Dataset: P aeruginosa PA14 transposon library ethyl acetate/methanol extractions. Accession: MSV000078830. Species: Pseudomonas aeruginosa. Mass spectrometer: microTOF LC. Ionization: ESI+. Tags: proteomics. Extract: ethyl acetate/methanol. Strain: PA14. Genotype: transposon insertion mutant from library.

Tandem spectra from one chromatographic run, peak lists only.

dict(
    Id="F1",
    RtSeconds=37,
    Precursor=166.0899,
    mass_to_charge=[161.972, 121.084, 120.081, 119.073, 118.065, 105.047, 104.058, 103.055, 95.047, 94.070, 93.068, 91.055, 79.054, 77.036],
    RelativeIntensity=[25, 106, 885, 58, 40, 86, 94, 999, 136, 43, 114, 140, 31, 128]
)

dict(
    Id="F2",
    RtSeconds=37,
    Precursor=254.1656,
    mass_to_charge=[254.167, 237.978, 234.949, 196.116, 195.112, 194.126, 169.131, 167.116, 152.108, 137.068, 125.075, 120.079, 109.043, 98.059],
    RelativeIntensity=[85, 32, 29, 137, 999, 80, 34, 269, 29, 27, 186, 30, 34, 59]
)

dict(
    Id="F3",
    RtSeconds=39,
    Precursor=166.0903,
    mass_to_charge=[121.086, 120.082, 118.065, 105.047, 104.057, 103.054, 102.046, 95.048, 93.069, 91.054, 79.052, 77.038],
    RelativeIntensity=[112, 802, 66, 187, 146, 999, 22, 74, 99, 92, 57, 134]
)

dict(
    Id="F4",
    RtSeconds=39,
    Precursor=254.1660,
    mass_to_charge=[234.948, 198.929, 196.117, 195.113, 194.127, 191.097, 178.142, 169.123, 167.120, 155.070, 120.079, 98.059, 97.040, 70.066],
    RelativeIntensity=[64, 30, 144, 999, 51, 23, 25, 54, 158, 24, 56, 72, 32, 70]
)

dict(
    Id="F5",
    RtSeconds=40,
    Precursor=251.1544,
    mass_to_charge=[234.954, 234.119, 212.141, 209.135, 195.113, 178.136, 167.113, 154.072, 138.092, 132.063, 125.072, 120.085, 110.071, 98.060],
    RelativeIntensity=[222, 131, 127, 131, 999, 182, 472, 131, 115, 135, 143, 119, 912, 151]
)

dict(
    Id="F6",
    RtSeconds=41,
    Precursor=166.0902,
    mass_to_charge=[121.083, 120.082, 118.068, 107.049, 106.047, 105.044, 104.059, 103.054, 102.044, 95.049, 93.071, 91.055, 79.057, 77.037],
    RelativeIntensity=[69, 894, 56, 48, 31, 138, 94, 999, 147, 269, 88, 146, 36, 86]
)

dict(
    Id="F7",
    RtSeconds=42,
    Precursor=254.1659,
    mass_to_charge=[254.163, 234.955, 198.920, 196.114, 195.114, 194.133, 168.116, 167.118, 154.075, 153.061, 126.078, 125.071, 117.080, 98.076],
    RelativeIntensity=[188, 62, 35, 120, 999, 37, 43, 216, 46, 43, 39, 104, 39, 39]
)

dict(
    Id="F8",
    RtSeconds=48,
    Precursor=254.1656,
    mass_to_charge=[235.946, 234.945, 198.929, 196.117, 195.114, 194.131, 169.131, 167.114, 154.070, 136.078, 125.072, 100.058, 98.060],
    RelativeIntensity=[94, 144, 169, 172, 999, 67, 64, 78, 125, 58, 375, 89, 78]
)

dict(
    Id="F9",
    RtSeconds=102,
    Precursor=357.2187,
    mass_to_charge=[246.129, 245.135, 244.131, 227.103, 188.078, 185.161, 148.079, 147.080, 130.051, 120.058, 116.072, 86.098, 72.079, 70.067],
    RelativeIntensity=[66, 197, 999, 318, 68, 100, 136, 784, 197, 65, 126, 215, 72, 221]
)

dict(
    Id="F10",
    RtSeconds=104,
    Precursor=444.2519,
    mass_to_charge=[244.126, 230.117, 216.143, 215.140, 213.088, 212.102, 185.102, 184.107, 181.097, 157.101, 153.100, 146.061, 140.072, 86.096],
    RelativeIntensity=[132, 999, 146, 781, 393, 187, 162, 315, 130, 201, 101, 121, 185, 103]
)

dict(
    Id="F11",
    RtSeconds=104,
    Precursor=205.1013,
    mass_to_charge=[188.066, 146.061, 145.077, 144.082, 143.074, 142.064, 133.079, 132.085, 130.067, 119.067, 118.065, 117.060, 115.056, 91.054],
    RelativeIntensity=[113, 999, 79, 822, 462, 107, 81, 247, 236, 104, 400, 177, 179, 111]
)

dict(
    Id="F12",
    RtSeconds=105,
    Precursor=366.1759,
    mass_to_charge=[336.124, 326.184, 279.128, 256.107, 221.100, 203.105, 190.129, 183.076, 156.087, 136.074, 122.049, 119.054, 110.075, 95.066],
    RelativeIntensity=[201, 125, 192, 109, 259, 999, 134, 121, 109, 489, 180, 150, 192, 121]
)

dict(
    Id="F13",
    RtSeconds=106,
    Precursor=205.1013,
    mass_to_charge=[188.070, 170.064, 160.073, 147.065, 146.060, 144.080, 143.073, 142.064, 132.079, 130.069, 119.070, 118.066, 117.056, 115.056],
    RelativeIntensity=[200, 222, 103, 229, 999, 366, 393, 202, 108, 135, 128, 613, 231, 546]
)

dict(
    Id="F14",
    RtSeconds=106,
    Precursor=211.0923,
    mass_to_charge=[201.020, 197.073, 196.062, 185.074, 184.100, 183.090, 182.080, 169.071, 168.069, 167.057, 156.074, 154.064, 142.053, 110.069],
    RelativeIntensity=[59, 112, 999, 80, 57, 404, 162, 260, 719, 107, 196, 71, 68, 310]
)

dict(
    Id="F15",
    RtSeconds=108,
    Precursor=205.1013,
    mass_to_charge=[188.073, 170.058, 159.091, 147.063, 146.060, 144.082, 143.073, 142.064, 132.081, 130.066, 118.065, 117.058, 116.061, 115.054],
    RelativeIntensity=[152, 176, 210, 155, 958, 546, 999, 263, 266, 346, 893, 207, 213, 376]
)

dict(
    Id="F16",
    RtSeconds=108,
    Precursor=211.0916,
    mass_to_charge=[197.068, 196.066, 184.096, 183.092, 182.089, 181.075, 169.071, 168.069, 167.059, 156.076, 143.073, 121.059, 110.071, 93.035],
    RelativeIntensity=[189, 385, 62, 625, 176, 120, 536, 999, 76, 78, 78, 62, 96, 82]
)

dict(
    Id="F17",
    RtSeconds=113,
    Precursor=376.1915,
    mass_to_charge=[313.190, 312.195, 294.178, 267.133, 239.139, 229.156, 217.100, 200.073, 181.095, 156.092, 153.104, 146.057, 135.091, 125.073],
    RelativeIntensity=[170, 999, 134, 258, 894, 296, 255, 100, 201, 93, 602, 111, 206, 180]
)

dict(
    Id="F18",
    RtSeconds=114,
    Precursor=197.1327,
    mass_to_charge=[197.130, 175.972, 174.975, 169.135, 154.072, 146.062, 141.137, 134.100, 114.052, 111.056, 103.051, 95.047, 81.045, 70.065],
    RelativeIntensity=[442, 134, 308, 568, 999, 149, 160, 126, 152, 171, 141, 130, 130, 349]
)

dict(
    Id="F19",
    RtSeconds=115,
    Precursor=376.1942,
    mass_to_charge=[313.189, 312.191, 294.181, 267.135, 239.144, 229.151, 220.144, 218.106, 200.088, 181.102, 153.102, 137.082, 125.069, 103.026],
    RelativeIntensity=[248, 999, 473, 164, 381, 984, 221, 191, 160, 317, 172, 172, 278, 156]
)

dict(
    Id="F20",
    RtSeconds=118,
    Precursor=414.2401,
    mass_to_charge=[244.129, 214.126, 213.124, 198.130, 171.149, 147.078, 143.118, 141.105, 140.083, 130.054, 116.071, 86.095, 72.080, 70.064],
    RelativeIntensity=[547, 157, 999, 52, 113, 385, 107, 47, 58, 64, 109, 68, 45, 129]
)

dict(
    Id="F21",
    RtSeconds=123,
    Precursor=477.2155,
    mass_to_charge=[378.127, 281.073, 263.062, 249.088, 237.121, 235.070, 229.157, 217.122, 214.055, 168.068, 167.079, 157.098, 151.064, 150.052],
    RelativeIntensity=[584, 146, 164, 332, 378, 143, 999, 189, 264, 307, 161, 279, 624, 327]
)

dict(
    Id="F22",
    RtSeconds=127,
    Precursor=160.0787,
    mass_to_charge=[160.076, 158.062, 142.076, 140.047, 132.078, 130.060, 118.062, 117.055, 106.043, 105.048, 95.054, 92.021, 91.057, 77.041],
    RelativeIntensity=[999, 48, 50, 46, 49, 42, 35, 133, 52, 34, 69, 45, 46, 110]
)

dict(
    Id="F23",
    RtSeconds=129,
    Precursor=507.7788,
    mass_to_charge=[474.216, 473.210, 363.175, 345.174, 328.684, 315.179, 314.168, 266.128, 226.116, 217.118, 213.127, 199.107, 155.096, 70.064],
    RelativeIntensity=[369, 265, 214, 152, 163, 321, 448, 242, 208, 999, 208, 169, 203, 166]
)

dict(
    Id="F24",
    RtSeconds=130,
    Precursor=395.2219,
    mass_to_charge=[386.923, 322.168, 286.097, 267.128, 266.126, 249.102, 235.128, 221.107, 217.116, 183.096, 155.093, 152.101, 110.072, 70.065],
    RelativeIntensity=[141, 135, 162, 249, 780, 180, 159, 150, 384, 132, 420, 171, 999, 267]
)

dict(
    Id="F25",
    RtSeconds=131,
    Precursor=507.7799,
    mass_to_charge=[491.231, 475.218, 474.208, 473.230, 363.175, 346.152, 345.168, 328.685, 314.170, 266.127, 237.118, 217.118, 191.081, 181.097],
    RelativeIntensity=[229, 209, 548, 235, 726, 249, 414, 251, 964, 609, 345, 999, 240, 207]
)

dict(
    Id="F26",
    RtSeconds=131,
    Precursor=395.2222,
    mass_to_charge=[363.176, 345.167, 267.125, 266.124, 249.098, 221.098, 217.117, 208.113, 205.072, 199.108, 155.093, 110.072, 86.097, 70.065],
    RelativeIntensity=[140, 145, 148, 672, 364, 166, 451, 216, 142, 137, 983, 999, 134, 335]
)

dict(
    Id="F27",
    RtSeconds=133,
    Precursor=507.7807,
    mass_to_charge=[474.210, 363.180, 346.152, 345.168, 328.184, 314.172, 266.124, 246.123, 237.120, 235.119, 217.120, 191.083, 155.092, 110.070],
    RelativeIntensity=[361, 381, 213, 159, 143, 719, 289, 128, 135, 165, 999, 173, 213, 122]
)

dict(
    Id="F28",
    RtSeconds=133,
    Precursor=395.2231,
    mass_to_charge=[345.170, 334.191, 314.168, 296.150, 266.127, 249.100, 221.105, 217.121, 183.146, 176.082, 155.092, 111.076, 110.071, 70.065],
    RelativeIntensity=[176, 180, 148, 157, 834, 370, 165, 293, 121, 167, 755, 153, 999, 180]
)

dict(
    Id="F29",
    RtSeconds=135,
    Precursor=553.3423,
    mass_to_charge=[553.337, 310.212, 245.135, 244.131, 229.155, 227.106, 211.145, 197.129, 183.150, 169.132, 147.077, 130.050, 86.094, 70.063],
    RelativeIntensity=[25, 46, 101, 999, 20, 73, 204, 38, 119, 51, 128, 35, 22, 28]
)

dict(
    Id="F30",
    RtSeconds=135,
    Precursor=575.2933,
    mass_to_charge=[530.290, 447.260, 428.213, 342.129, 332.170, 331.160, 245.129, 244.132, 229.162, 226.121, 218.094, 217.137, 215.136, 120.080],
    RelativeIntensity=[352, 389, 999, 236, 291, 570, 588, 200, 167, 625, 167, 676, 185, 352]
)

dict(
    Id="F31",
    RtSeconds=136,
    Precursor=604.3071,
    mass_to_charge=[489.232, 461.229, 441.230, 360.189, 326.172, 262.126, 261.122, 245.117, 244.130, 233.131, 227.100, 197.131, 169.135, 136.072],
    RelativeIntensity=[537, 304, 436, 385, 379, 172, 999, 264, 425, 416, 537, 184, 396, 221]
)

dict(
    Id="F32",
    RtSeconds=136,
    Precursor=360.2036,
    mass_to_charge=[323.210, 286.155, 280.139, 263.143, 257.109, 244.130, 242.145, 233.028, 230.156, 229.155, 215.141, 183.146, 120.090, 104.057],
    RelativeIntensity=[123, 116, 127, 116, 123, 172, 161, 131, 183, 999, 131, 157, 127, 210]
)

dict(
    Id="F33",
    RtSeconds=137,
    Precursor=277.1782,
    mass_to_charge=[244.131, 227.100, 211.146, 194.120, 183.148, 181.127, 169.134, 167.155, 151.123, 147.075, 126.051, 86.096, 84.044, 70.065],
    RelativeIntensity=[451, 500, 856, 194, 999, 205, 968, 271, 205, 337, 191, 205, 471, 768]
)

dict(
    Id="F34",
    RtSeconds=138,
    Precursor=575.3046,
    mass_to_charge=[447.259, 430.212, 429.214, 428.213, 332.166, 331.158, 246.127, 245.133, 244.132, 234.109, 226.125, 217.133, 216.101, 120.083],
    RelativeIntensity=[130, 167, 253, 999, 183, 354, 208, 680, 224, 301, 338, 560, 179, 282]
)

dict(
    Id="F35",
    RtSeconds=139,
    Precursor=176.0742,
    mass_to_charge=[176.072, 162.055, 160.070, 159.069, 158.058, 148.048, 131.072, 130.066, 120.044, 106.062, 95.047, 93.061, 91.055, 79.045],
    RelativeIntensity=[148, 40, 274, 999, 116, 32, 42, 373, 110, 33, 41, 47, 31, 34]
)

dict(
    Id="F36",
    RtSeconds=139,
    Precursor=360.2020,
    mass_to_charge=[270.116, 251.023, 247.116, 231.163, 230.158, 229.152, 217.134, 197.126, 183.148, 181.106, 129.098, 120.078, 86.096, 70.063],
    RelativeIntensity=[62, 59, 125, 83, 130, 999, 96, 83, 114, 96, 62, 148, 86, 156]
)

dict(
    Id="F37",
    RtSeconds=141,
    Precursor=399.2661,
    mass_to_charge=[257.180, 230.157, 229.157, 210.104, 207.084, 203.141, 184.147, 183.150, 144.123, 143.116, 141.097, 124.114, 110.071, 70.066],
    RelativeIntensity=[61, 250, 999, 56, 52, 64, 62, 105, 58, 93, 55, 50, 139, 55]
)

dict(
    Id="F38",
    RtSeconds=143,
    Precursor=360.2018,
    mass_to_charge=[312.196, 263.134, 230.158, 229.156, 217.135, 201.108, 184.150, 183.148, 181.099, 104.052, 86.097, 70.064],
    RelativeIntensity=[30, 31, 208, 999, 25, 54, 23, 71, 83, 76, 28, 124]
)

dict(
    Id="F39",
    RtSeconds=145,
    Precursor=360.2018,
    mass_to_charge=[312.190, 263.137, 230.154, 229.156, 201.136, 125.074, 104.053, 71.067, 70.066],
    RelativeIntensity=[65, 20, 156, 999, 27, 25, 59, 29, 112]
)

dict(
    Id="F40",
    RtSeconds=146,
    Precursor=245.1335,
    mass_to_charge=[245.137, 235.134, 217.135, 172.109, 159.066, 155.075, 154.073, 148.079, 126.071, 121.093, 120.080, 100.026, 84.045, 70.064],
    RelativeIntensity=[58, 64, 161, 116, 126, 146, 999, 73, 124, 62, 320, 71, 56, 103]
)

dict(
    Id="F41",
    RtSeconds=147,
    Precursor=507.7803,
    mass_to_charge=[474.215, 473.214, 446.212, 363.179, 346.154, 345.167, 328.168, 314.175, 266.125, 237.114, 226.123, 217.117, 155.090, 110.073],
    RelativeIntensity=[235, 140, 148, 334, 144, 210, 150, 635, 356, 157, 157, 999, 161, 279]
)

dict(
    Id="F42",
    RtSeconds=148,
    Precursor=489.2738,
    mass_to_charge=[376.171, 279.139, 263.131, 262.130, 261.121, 245.127, 233.131, 229.148, 227.102, 211.143, 183.149, 136.076, 116.072, 70.066],
    RelativeIntensity=[256, 448, 206, 156, 889, 366, 999, 156, 203, 707, 661, 626, 228, 195]
)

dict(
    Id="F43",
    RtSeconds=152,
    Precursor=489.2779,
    mass_to_charge=[376.187, 374.205, 279.133, 263.135, 261.122, 245.129, 234.131, 233.129, 212.144, 211.142, 183.149, 136.075, 116.071, 70.065],
    RelativeIntensity=[233, 92, 560, 239, 766, 285, 162, 999, 99, 772, 557, 392, 222, 188]
)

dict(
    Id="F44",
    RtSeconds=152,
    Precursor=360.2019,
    mass_to_charge=[337.141, 322.876, 314.660, 284.149, 264.146, 230.156, 229.151, 217.130, 201.104, 187.126, 172.061, 149.073, 129.098, 104.050],
    RelativeIntensity=[108, 85, 82, 88, 88, 155, 999, 178, 96, 134, 96, 85, 91, 111]
)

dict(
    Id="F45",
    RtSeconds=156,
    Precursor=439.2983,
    mass_to_charge=[327.211, 326.210, 230.159, 229.156, 212.148, 211.146, 195.114, 184.152, 183.151, 126.057, 98.059, 86.095, 70.065],
    RelativeIntensity=[177, 768, 145, 999, 47, 248, 51, 31, 391, 65, 116, 104, 139]
)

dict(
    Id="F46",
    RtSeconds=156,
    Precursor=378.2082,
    mass_to_charge=[309.148, 244.163, 229.155, 212.101, 203.068, 195.077, 184.108, 183.145, 175.078, 167.084, 157.064, 115.048, 86.093, 70.064],
    RelativeIntensity=[519, 190, 639, 999, 348, 199, 430, 187, 250, 515, 303, 168, 221, 411]
)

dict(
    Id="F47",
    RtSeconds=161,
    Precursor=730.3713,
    mass_to_charge=[489.289, 488.285, 487.195, 340.129, 245.163, 244.168, 243.081, 227.144, 226.156, 217.134, 215.083, 167.082, 147.114, 129.102],
    RelativeIntensity=[60, 145, 50, 240, 116, 999, 51, 53, 175, 222, 72, 52, 177, 61]
)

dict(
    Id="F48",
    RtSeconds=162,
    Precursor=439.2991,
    mass_to_charge=[327.210, 326.209, 324.230, 230.155, 229.155, 212.148, 211.145, 184.153, 183.151, 126.057, 116.071, 98.061, 86.095, 70.065],
    RelativeIntensity=[32, 170, 70, 26, 255, 133, 999, 126, 939, 24, 129, 55, 119, 104]
)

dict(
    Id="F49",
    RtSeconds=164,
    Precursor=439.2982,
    mass_to_charge=[327.212, 326.205, 324.226, 230.157, 229.155, 212.144, 211.144, 184.154, 183.149, 126.055, 116.071, 98.059, 86.095, 70.064],
    RelativeIntensity=[39, 222, 72, 26, 367, 91, 983, 68, 999, 57, 160, 34, 127, 72]
)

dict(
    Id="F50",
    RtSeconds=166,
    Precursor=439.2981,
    mass_to_charge=[327.209, 326.206, 324.229, 255.171, 229.156, 212.149, 211.144, 184.154, 183.150, 126.054, 116.074, 98.060, 86.098, 70.064],
    RelativeIntensity=[73, 186, 86, 60, 418, 80, 978, 116, 999, 69, 104, 80, 71, 52]
)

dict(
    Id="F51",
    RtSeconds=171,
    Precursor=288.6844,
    mass_to_charge=[251.151, 233.100, 224.162, 223.155, 207.130, 187.048, 178.138, 161.105, 151.049, 116.067, 110.071, 95.059, 86.099, 70.061],
    RelativeIntensity=[196, 81, 93, 272, 98, 83, 174, 76, 76, 208, 999, 181, 76, 83]
)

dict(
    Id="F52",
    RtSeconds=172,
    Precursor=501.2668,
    mass_to_charge=[337.226, 302.153, 301.187, 261.126, 252.135, 245.132, 240.178, 233.128, 230.116, 217.134, 213.087, 183.149, 155.083, 70.065],
    RelativeIntensity=[245, 144, 132, 158, 123, 173, 161, 265, 999, 207, 190, 186, 270, 203]
)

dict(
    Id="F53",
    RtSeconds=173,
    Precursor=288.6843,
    mass_to_charge=[251.153, 225.079, 223.155, 206.135, 202.052, 200.109, 178.136, 175.068, 117.073, 116.073, 111.075, 110.072, 86.095, 70.064],
    RelativeIntensity=[163, 67, 362, 113, 52, 50, 729, 50, 49, 82, 75, 999, 104, 117]
)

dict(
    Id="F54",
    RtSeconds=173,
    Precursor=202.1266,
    mass_to_charge=[175.070, 161.078, 160.069, 159.070, 145.054, 131.068, 130.066, 120.037, 118.062],
    RelativeIntensity=[143, 52, 147, 999, 39, 60, 120, 56, 68]
)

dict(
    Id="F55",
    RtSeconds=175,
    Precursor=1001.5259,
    mass_to_charge=[594.323, 512.269, 462.263, 408.191, 390.183, 366.219, 365.221, 337.223, 261.126, 252.138, 230.114, 183.149, 155.083, 120.078],
    RelativeIntensity=[382, 162, 130, 171, 154, 279, 375, 999, 279, 171, 482, 250, 201, 198]
)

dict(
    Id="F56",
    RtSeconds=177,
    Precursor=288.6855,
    mass_to_charge=[251.148, 234.123, 224.163, 223.157, 206.131, 178.135, 176.064, 155.100, 116.072, 111.075, 110.072, 95.059, 83.058, 70.063],
    RelativeIntensity=[172, 57, 83, 428, 46, 654, 66, 70, 117, 130, 999, 87, 104, 78]
)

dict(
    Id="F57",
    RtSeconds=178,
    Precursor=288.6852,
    mass_to_charge=[251.152, 223.159, 207.132, 206.132, 181.106, 179.139, 178.135, 138.063, 116.069, 111.076, 110.072, 95.059, 83.060, 70.063],
    RelativeIntensity=[127, 311, 71, 46, 49, 55, 532, 47, 108, 81, 999, 86, 60, 159]
)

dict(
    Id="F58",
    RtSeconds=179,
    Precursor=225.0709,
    mass_to_charge=[208.060, 207.057, 197.080, 181.073, 180.064, 179.060, 171.057, 170.055, 153.042, 152.048, 143.997, 128.050, 116.007, 95.085],
    RelativeIntensity=[205, 394, 145, 35, 372, 999, 97, 74, 63, 50, 45, 65, 39, 47]
)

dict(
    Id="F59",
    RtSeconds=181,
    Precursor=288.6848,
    mass_to_charge=[270.184, 251.154, 224.156, 223.156, 189.102, 183.145, 178.133, 116.069, 111.076, 110.072, 95.063, 86.096, 83.063, 70.064],
    RelativeIntensity=[56, 144, 56, 478, 52, 117, 654, 315, 167, 999, 57, 58, 62, 79]
)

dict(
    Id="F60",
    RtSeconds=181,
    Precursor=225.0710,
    mass_to_charge=[208.057, 207.058, 206.067, 197.075, 196.090, 181.071, 180.067, 179.061, 178.029, 171.059, 170.061, 153.050, 152.053, 130.041],
    RelativeIntensity=[94, 389, 50, 94, 83, 101, 165, 999, 111, 59, 179, 78, 45, 35]
)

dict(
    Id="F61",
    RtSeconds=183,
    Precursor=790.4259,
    mass_to_charge=[790.415, 530.301, 408.189, 390.175, 384.230, 383.229, 286.176, 261.126, 233.127, 229.156, 217.136, 155.082, 136.078, 120.083],
    RelativeIntensity=[276, 131, 125, 95, 106, 999, 208, 96, 150, 563, 115, 159, 116, 67]
)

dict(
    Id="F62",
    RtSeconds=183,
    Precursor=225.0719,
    mass_to_charge=[225.069, 208.061, 207.055, 197.073, 196.085, 184.078, 180.058, 179.060, 178.033, 170.063, 153.044, 152.051, 128.050, 87.099],
    RelativeIntensity=[107, 79, 649, 193, 49, 45, 195, 999, 65, 56, 82, 111, 58, 42]
)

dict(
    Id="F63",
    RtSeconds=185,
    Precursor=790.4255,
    mass_to_charge=[790.418, 530.294, 408.196, 390.184, 384.229, 383.229, 287.177, 286.176, 261.125, 245.129, 233.130, 229.155, 217.134, 155.083],
    RelativeIntensity=[147, 227, 129, 181, 201, 999, 99, 255, 317, 85, 162, 754, 93, 228]
)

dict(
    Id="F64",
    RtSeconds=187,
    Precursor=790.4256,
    mass_to_charge=[790.417, 531.297, 530.299, 384.234, 383.229, 365.214, 337.224, 286.175, 261.125, 233.128, 230.159, 229.155, 155.082, 136.078],
    RelativeIntensity=[176, 77, 146, 230, 999, 81, 80, 251, 137, 160, 65, 490, 128, 86]
)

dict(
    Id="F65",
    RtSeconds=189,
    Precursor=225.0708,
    mass_to_charge=[207.054, 197.076, 196.080, 180.061, 179.061, 178.042, 171.067, 153.045, 152.045, 130.041, 118.061],
    RelativeIntensity=[619, 55, 66, 231, 999, 47, 80, 118, 212, 83, 102]
)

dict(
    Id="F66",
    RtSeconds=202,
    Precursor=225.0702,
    mass_to_charge=[225.067, 208.062, 207.056, 197.072, 181.069, 180.062, 179.060, 171.058, 170.068, 153.049, 152.048, 130.042, 128.050, 94.068],
    RelativeIntensity=[167, 58, 461, 86, 41, 137, 999, 88, 49, 38, 95, 41, 28, 31]
)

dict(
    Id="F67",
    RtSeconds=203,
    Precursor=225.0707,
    mass_to_charge=[225.068, 208.059, 207.057, 197.071, 181.068, 180.062, 179.060, 171.057, 170.058, 153.050, 152.049],
    RelativeIntensity=[99, 66, 339, 92, 26, 168, 999, 30, 39, 38, 60]
)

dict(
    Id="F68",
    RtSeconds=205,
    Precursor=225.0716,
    mass_to_charge=[208.059, 207.057, 197.070, 180.066, 179.061, 170.061, 153.047, 152.050, 130.040],
    RelativeIntensity=[51, 314, 78, 119, 999, 44, 57, 55, 29]
)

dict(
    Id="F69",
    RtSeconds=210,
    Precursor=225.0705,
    mass_to_charge=[207.063, 197.069, 185.109, 180.065, 179.060, 171.059, 170.061, 153.045, 152.049, 128.050],
    RelativeIntensity=[156, 68, 83, 88, 999, 75, 65, 81, 78, 86]
)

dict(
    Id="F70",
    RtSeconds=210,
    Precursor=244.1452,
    mass_to_charge=[242.145, 216.107, 199.100, 197.083, 186.046, 185.083, 184.078, 175.065, 173.076, 172.073, 159.067, 144.053, 116.048, 94.056],
    RelativeIntensity=[252, 511, 311, 385, 244, 311, 585, 526, 400, 629, 999, 237, 222, 229]
)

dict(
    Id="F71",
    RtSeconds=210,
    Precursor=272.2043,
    mass_to_charge=[272.202, 270.184, 258.162, 231.949, 211.149, 186.090, 185.079, 184.077, 172.075, 168.080, 163.077, 160.069, 159.065, 147.103],
    RelativeIntensity=[999, 224, 86, 66, 68, 75, 122, 245, 197, 75, 63, 63, 215, 63]
)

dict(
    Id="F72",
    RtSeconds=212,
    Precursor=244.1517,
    mass_to_charge=[242.155, 227.063, 222.020, 219.104, 207.084, 188.078, 186.075, 174.049, 173.078, 172.070, 170.094, 160.071, 159.069, 145.046],
    RelativeIntensity=[262, 313, 262, 242, 262, 283, 252, 222, 273, 283, 343, 242, 999, 222]
)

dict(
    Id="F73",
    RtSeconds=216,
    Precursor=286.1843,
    mass_to_charge=[284.204, 270.188, 206.837, 200.064, 198.090, 186.083, 185.083, 184.078, 172.082, 166.160, 159.068, 157.085, 146.055, 142.060],
    RelativeIntensity=[452, 423, 356, 346, 586, 509, 644, 999, 452, 317, 528, 327, 692, 327]
)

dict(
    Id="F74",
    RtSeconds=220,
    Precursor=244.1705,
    mass_to_charge=[244.167, 242.154, 201.156, 188.067, 184.073, 175.059, 173.083, 172.074, 171.068, 160.076, 159.067, 146.061, 145.046, 106.062],
    RelativeIntensity=[999, 187, 82, 62, 190, 73, 89, 162, 59, 123, 293, 334, 82, 69]
)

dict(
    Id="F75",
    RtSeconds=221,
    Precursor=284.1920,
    mass_to_charge=[240.096, 227.092, 226.123, 200.073, 186.107, 185.083, 175.059, 174.049, 173.083, 162.053, 159.016, 158.060, 154.072, 118.062],
    RelativeIntensity=[657, 815, 789, 762, 762, 999, 789, 736, 657, 841, 657, 736, 631, 920]
)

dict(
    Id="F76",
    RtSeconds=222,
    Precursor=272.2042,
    mass_to_charge=[270.183, 216.095, 214.132, 188.077, 186.079, 185.082, 184.075, 175.059, 173.081, 172.076, 168.075, 160.079, 159.070, 120.043],
    RelativeIntensity=[695, 141, 141, 123, 202, 633, 999, 132, 282, 515, 119, 154, 928, 136]
)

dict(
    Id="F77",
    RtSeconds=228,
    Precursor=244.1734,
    mass_to_charge=[244.169, 242.157, 185.083, 184.079, 175.063, 174.048, 173.078, 172.075, 167.073, 160.075, 159.068, 158.069, 142.068, 130.066],
    RelativeIntensity=[999, 185, 52, 82, 57, 43, 37, 265, 39, 110, 552, 35, 36, 62]
)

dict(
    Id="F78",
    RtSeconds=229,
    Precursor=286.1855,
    mass_to_charge=[284.199, 270.185, 269.906, 240.135, 212.107, 200.074, 198.089, 188.069, 186.064, 184.077, 175.064, 172.084, 159.070, 158.058],
    RelativeIntensity=[276, 999, 283, 308, 276, 452, 697, 729, 578, 603, 383, 723, 710, 270]
)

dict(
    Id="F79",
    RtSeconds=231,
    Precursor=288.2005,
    mass_to_charge=[286.183, 271.195, 270.185, 200.975, 198.092, 189.078, 186.081, 184.073, 176.070, 172.077, 162.062, 160.074, 159.067, 131.068],
    RelativeIntensity=[364, 88, 999, 57, 308, 79, 158, 206, 59, 104, 84, 259, 328, 59]
)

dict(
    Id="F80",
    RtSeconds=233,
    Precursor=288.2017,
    mass_to_charge=[286.181, 271.188, 270.185, 202.104, 198.090, 188.075, 186.063, 184.075, 183.072, 175.065, 172.077, 162.056, 159.067, 146.059],
    RelativeIntensity=[263, 142, 999, 72, 142, 70, 147, 94, 84, 115, 114, 92, 423, 108]
)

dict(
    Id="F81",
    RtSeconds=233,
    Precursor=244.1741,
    mass_to_charge=[242.152, 198.085, 188.072, 186.059, 185.082, 184.076, 175.062, 173.079, 172.075, 160.073, 159.067, 158.059, 147.066, 130.066],
    RelativeIntensity=[210, 99, 118, 135, 246, 311, 220, 96, 229, 135, 999, 106, 133, 154]
)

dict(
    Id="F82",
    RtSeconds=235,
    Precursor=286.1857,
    mass_to_charge=[286.182, 284.197, 270.185, 226.123, 212.104, 198.096, 196.078, 186.061, 184.074, 176.068, 172.078, 159.070, 158.061, 154.064],
    RelativeIntensity=[999, 196, 272, 182, 149, 565, 220, 246, 296, 185, 293, 580, 190, 132]
)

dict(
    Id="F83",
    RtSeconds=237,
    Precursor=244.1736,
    mass_to_charge=[244.171, 242.155, 199.100, 186.062, 185.083, 184.076, 175.061, 173.082, 172.078, 168.083, 160.070, 159.068, 158.057, 120.081],
    RelativeIntensity=[999, 285, 29, 97, 183, 357, 48, 30, 168, 102, 67, 540, 83, 36]
)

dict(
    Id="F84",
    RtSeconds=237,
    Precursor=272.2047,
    mass_to_charge=[270.185, 199.094, 198.094, 188.069, 186.085, 185.080, 184.076, 175.064, 173.083, 172.077, 168.080, 160.074, 159.069, 158.059],
    RelativeIntensity=[999, 103, 169, 136, 114, 414, 756, 163, 202, 865, 195, 116, 813, 138]
)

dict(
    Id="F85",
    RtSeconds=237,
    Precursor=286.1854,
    mass_to_charge=[284.204, 268.178, 199.094, 198.092, 186.061, 185.085, 184.078, 183.073, 175.063, 172.076, 162.059, 160.069, 159.068, 146.028],
    RelativeIntensity=[271, 281, 241, 557, 442, 276, 999, 246, 718, 397, 437, 487, 673, 246]
)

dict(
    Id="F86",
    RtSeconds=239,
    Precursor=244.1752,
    mass_to_charge=[244.172, 200.107, 186.057, 184.075, 175.058, 173.083, 172.077, 161.075, 160.073, 159.068, 158.060, 130.065, 120.047],
    RelativeIntensity=[999, 7, 14, 27, 10, 68, 164, 10, 51, 328, 10, 20, 8]
)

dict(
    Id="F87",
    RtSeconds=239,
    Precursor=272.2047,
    mass_to_charge=[272.202, 270.186, 215.123, 198.094, 186.089, 185.082, 184.077, 175.069, 173.084, 172.076, 168.072, 160.074, 159.069, 158.059],
    RelativeIntensity=[999, 323, 34, 65, 84, 145, 231, 31, 62, 149, 21, 69, 232, 31]
)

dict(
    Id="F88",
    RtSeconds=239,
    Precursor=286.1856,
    mass_to_charge=[286.184, 226.129, 212.101, 198.091, 185.082, 184.075, 175.063, 174.057, 172.079, 162.053, 160.074, 159.067, 158.061, 146.062],
    RelativeIntensity=[999, 121, 126, 484, 189, 566, 491, 256, 203, 430, 240, 617, 201, 119]
)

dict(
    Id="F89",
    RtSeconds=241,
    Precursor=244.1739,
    mass_to_charge=[242.155, 186.057, 184.075, 182.069, 176.039, 175.067, 173.083, 172.078, 168.088, 159.071, 133.061, 130.063, 118.068, 92.063],
    RelativeIntensity=[121, 255, 77, 99, 107, 184, 140, 533, 71, 999, 82, 74, 80, 104]
)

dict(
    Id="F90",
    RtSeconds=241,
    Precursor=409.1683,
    mass_to_charge=[409.163, 344.934, 325.057, 305.090, 144.073],
    RelativeIntensity=[999, 45, 64, 59, 52]
)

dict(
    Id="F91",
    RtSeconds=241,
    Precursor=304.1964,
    mass_to_charge=[287.184, 286.181, 286.090, 212.105, 198.090, 186.055, 185.086, 184.077, 183.064, 176.067, 162.061, 159.067, 158.067, 146.058],
    RelativeIntensity=[200, 999, 54, 56, 116, 65, 58, 238, 70, 78, 63, 187, 65, 69]
)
